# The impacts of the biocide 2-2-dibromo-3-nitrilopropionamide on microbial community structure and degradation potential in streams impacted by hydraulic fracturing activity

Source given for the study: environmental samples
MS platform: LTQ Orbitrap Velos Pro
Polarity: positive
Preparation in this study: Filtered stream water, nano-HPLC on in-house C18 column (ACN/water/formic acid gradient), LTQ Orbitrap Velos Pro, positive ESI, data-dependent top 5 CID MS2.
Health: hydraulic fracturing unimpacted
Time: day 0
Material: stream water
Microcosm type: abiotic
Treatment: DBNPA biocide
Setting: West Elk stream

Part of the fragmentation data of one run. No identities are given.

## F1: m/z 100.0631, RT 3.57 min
53.0118; 375 / 58.0651; 1279 / 72.0682; 10000 / 75.0595; 431

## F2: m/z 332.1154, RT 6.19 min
136.0618; 10000 / 185.0921; 4106 / 189.0903; 9976 / 285.1445; 5259 / 286.0919; 2109 / 286.1490; 2198 / 290.2474; 2732 / 314.0648; 2145 / 314.0868; 9834 / 314.1340; 4956

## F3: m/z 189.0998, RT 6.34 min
88.0759; 482 / 126.0914; 3164 / 129.0743; 583 / 129.1023; 10000 / 143.0902; 578 / 143.1178; 1400 / 151.0819; 464 / 171.1128; 492 / 172.0599; 466 / 172.0979; 597

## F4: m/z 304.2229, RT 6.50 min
204.0446; 3667 / 220.0392; 5865 / 232.0393; 10000 / 248.0343; 3275 / 248.9543; 2070 / 259.0925; 2544 / 276.0291; 9044 / 285.9726; 1905 / 286.1300; 2990 / 286.9691; 2382

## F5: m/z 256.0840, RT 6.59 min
128.0706; 1161 / 128.1069; 5942 / 129.1103; 2415 / 150.0548; 1414 / 226.0708; 2152 / 228.1786; 2192 / 238.0346; 1205 / 238.1072; 10000 / 238.1437; 8350 / 239.1753; 1167

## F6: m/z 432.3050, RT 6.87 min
328.1025; 6779 / 352.8657; 5273 / 370.8761; 7788 / 387.0904; 5866 / 388.1601; 10000 / 388.8254; 4054 / 388.8863; 3959 / 406.8359; 5479 / 414.2011; 3238 / 414.2322; 4929

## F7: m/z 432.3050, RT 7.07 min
210.9504; 1650 / 320.9193; 10000 / 322.9161; 6729 / 352.8661; 2527 / 370.8768; 3308 / 388.1350; 1573 / 388.8863; 1624 / 406.8360; 2983 / 415.2077; 4214 / 415.8759; 3816

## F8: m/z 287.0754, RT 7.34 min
114.0914; 1333 / 156.1021; 1798 / 177.0677; 1937 / 198.1491; 3174 / 200.0918; 1172 / 230.9436; 818 / 242.1390; 3145 / 269.1148; 799 / 269.1498; 2133 / 269.1862; 10000

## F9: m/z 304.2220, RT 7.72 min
232.0393; 2491 / 247.9576; 5623 / 248.9541; 10000 / 259.0922; 2318 / 265.9682; 4392 / 266.9644; 6480 / 274.9695; 2843 / 285.9731; 6619 / 286.1474; 2444 / 286.9696; 9345

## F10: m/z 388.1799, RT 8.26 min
227.1753; 201 / 337.2122; 1521 / 338.2159; 1451 / 355.2229; 2844 / 356.2263; 2347 / 369.2385; 10000 / 370.2421; 8594

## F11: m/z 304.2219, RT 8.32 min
175.1193; 5502 / 186.1127; 5579 / 232.0396; 4906 / 247.9579; 5773 / 259.0926; 6597 / 276.0295; 4691 / 285.9732; 5425 / 286.1363; 10000 / 286.1523; 5223 / 287.1353; 4459

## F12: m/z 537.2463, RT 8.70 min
226.0739; 977 / 270.0810; 679 / 300.1107; 1396 / 326.1071; 2869 / 337.1828; 1118 / 338.1788; 993 / 344.1175; 806 / 345.1685; 1964 / 400.1441; 10000 / 445.2020; 883
